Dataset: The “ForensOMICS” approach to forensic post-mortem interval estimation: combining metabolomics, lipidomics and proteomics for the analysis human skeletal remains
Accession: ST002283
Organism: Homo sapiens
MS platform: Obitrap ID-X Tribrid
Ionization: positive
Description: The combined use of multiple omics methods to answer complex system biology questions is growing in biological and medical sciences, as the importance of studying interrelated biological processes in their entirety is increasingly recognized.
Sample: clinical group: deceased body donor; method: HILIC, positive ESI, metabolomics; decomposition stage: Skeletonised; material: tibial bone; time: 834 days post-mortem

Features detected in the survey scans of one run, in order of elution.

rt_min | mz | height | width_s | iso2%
9.30 | 230.1492 | 1.0e5 | 4 | -
9.31 | 196.1051 | 1.5e5 | 5 | -
9.31 | 407.2009 | 1.3e5 | 7 | -
9.31 | 492.2534 | 8.8e4 | 6 | -
9.31 | 652.3760 | 8.6e4 | 6 | -
9.31 | 674.3579 | 7.3e4 | 6 | -
9.33 | 385.2192 | 1.3e5 | 6 | -
9.33 | 441.2448 | 1.0e5 | 6 | -
9.36 | 497.2710 | 3.8e5 | 5 | -
9.36 | 245.1488 | 3.1e5 | 6 | -
9.36 | 524.2927 | 2.3e5 | 4 | 20
9.36 | 463.2272 | 2.0e5 | 6 | -
9.36 | 329.1922 | 1.1e5 | 6 | -
9.36 | 905.4788 | 1.0e5 | 3 | -
9.36 | 523.2498 | 1.0e5 | 4 | -
9.36 | 627.3460 | 9.5e4 | 5 | -
9.36 | 395.2011 | 8.4e4 | 8 | -
9.36 | 386.2872 | 8.3e4 | 4 | -
9.36 | 714.3530 | 7.8e4 | 3 | -
9.36 | 366.1749 | 7.6e4 | 4 | -
9.36 | 415.2406 | 7.2e4 | 5 | -
9.37 | 244.1106 | 1.5e5 | 4 | -
9.37 | 513.2293 | 7.2e4 | 4 | -
9.38 | 485.2820 | 1.2e5 | 5 | -
9.38 | 129.1018 | 9.6e4 | 9 | -
9.39 | 226.1178 | 8.1e4 | 5 | -
9.39 | 139.1225 | 7.5e4 | 28 | -
9.41 | 272.1708 | 3.2e5 | 3 | -
9.41 | 228.1335 | 2.8e5 | 6 | -
9.41 | 238.1155 | 2.7e5 | 5 | -
9.41 | 659.4794 | 2.6e5 | 2 | -
9.41 | 442.1924 | 2.3e5 | 3 | -
9.41 | 498.2758 | 2.3e5 | 6 | -
9.41 | 426.2342 | 2.1e5 | 6 | -
9.41 | 173.4613 | 2.0e5 | 3 | -
9.41 | 575.2897 | 2.0e5 | 2 | -
9.41 | 747.5319 | 1.9e5 | 2 | -
9.41 | 637.9679 | 1.8e5 | 2 | -
9.41 | 681.9940 | 1.8e5 | 2 | -
9.41 | 291.1418 | 1.4e5 | 6 | -
9.41 | 269.1600 | 1.3e5 | 7 | -
9.41 | 414.2338 | 1.3e5 | 4 | -
9.41 | 424.2161 | 1.2e5 | 4 | -
9.41 | 605.3003 | 1.1e5 | 6 | -
9.41 | 645.9657 | 1.1e5 | 3 | -
9.41 | 534.2639 | 1.1e5 | 6 | -
9.41 | 539.2445 | 9.8e4 | 7 | -
9.41 | 283.1873 | 9.8e4 | 2 | -
9.41 | 560.2796 | 9.1e4 | 8 | -
9.41 | 399.2344 | 8.6e4 | 2 | -
9.41 | 743.3800 | 8.0e4 | 2 | -
9.41 | 244.1478 | 7.9e4 | 5 | -
9.41 | 553.3075 | 7.9e4 | 3 | -
9.41 | 861.4521 | 7.8e4 | 2 | -
9.41 | 579.9263 | 7.7e4 | 2 | -
9.42 | 155.0810 | 1.3e5 | 6 | -
9.42 | 402.2339 | 9.3e4 | 7 | -
9.44 | 172.1075 | 3.0e5 | 5 | -
9.44 | 174.1232 | 2.5e5 | 5 | -
9.44 | 350.1792 | 1.5e5 | 6 | -
9.44 | 244.2124 | 1.4e5 | 5 | -
9.44 | 127.0862 | 1.1e5 | 6 | -
9.47 | 286.1865 | 3.8e5 | 4 | -
9.47 | 267.1420 | 1.8e5 | 5 | -
9.47 | 242.1492 | 1.8e5 | 4 | -
9.47 | 245.1600 | 1.4e5 | 5 | -
9.47 | 459.2318 | 9.2e4 | 6 | -
9.47 | 501.2366 | 8.8e4 | 5 | -
9.48 | 542.2911 | 3.4e5 | 2 | -
9.48 | 471.2549 | 3.0e5 | 3 | -
9.48 | 272.1596 | 3.0e5 | 4 | -
9.48 | 427.2402 | 2.8e5 | 4 | -
9.48 | 522.2633 | 2.8e5 | 4 | -
9.48 | 126.0545 | 2.5e5 | 23 | -
9.48 | 400.2184 | 2.1e5 | 5 | -
9.48 | 366.1743 | 2.1e5 | 3 | -
9.48 | 463.2275 | 1.8e5 | 7 | -
9.48 | 659.9808 | 1.8e5 | 4 | -
9.48 | 703.5052 | 1.8e5 | 4 | -
9.48 | 483.2186 | 1.7e5 | 5 | 20
9.48 | 504.2527 | 1.7e5 | 2 | -
9.48 | 202.1180 | 1.7e5 | 3 | -
9.48 | 173.4596 | 1.5e5 | 3 | -
9.48 | 748.0327 | 1.4e5 | 4 | -
9.48 | 392.1915 | 1.4e5 | 4 | -
9.48 | 571.4271 | 1.4e5 | 5 | -
9.48 | 478.2374 | 1.3e5 | 4 | -
9.48 | 769.5440 | 1.2e5 | 4 | -
9.48 | 500.2818 | 1.2e5 | 6 | -
9.48 | 594.3229 | 1.2e5 | 3 | -
9.48 | 623.9518 | 1.1e5 | 2 | -
9.48 | 645.4635 | 1.1e5 | 17 | -
9.48 | 416.1898 | 1.1e5 | 6 | -
9.48 | 646.3264 | 1.1e5 | 5 | -
9.48 | 453.2559 | 1.0e5 | 3 | -
9.48 | 344.2033 | 1.0e5 | 5 | -
9.48 | 414.1742 | 1.0e5 | 4 | -
9.48 | 294.1415 | 9.6e4 | 4 | -
9.48 | 435.2317 | 9.6e4 | 6 | -
9.48 | 613.3388 | 9.5e4 | 4 | -
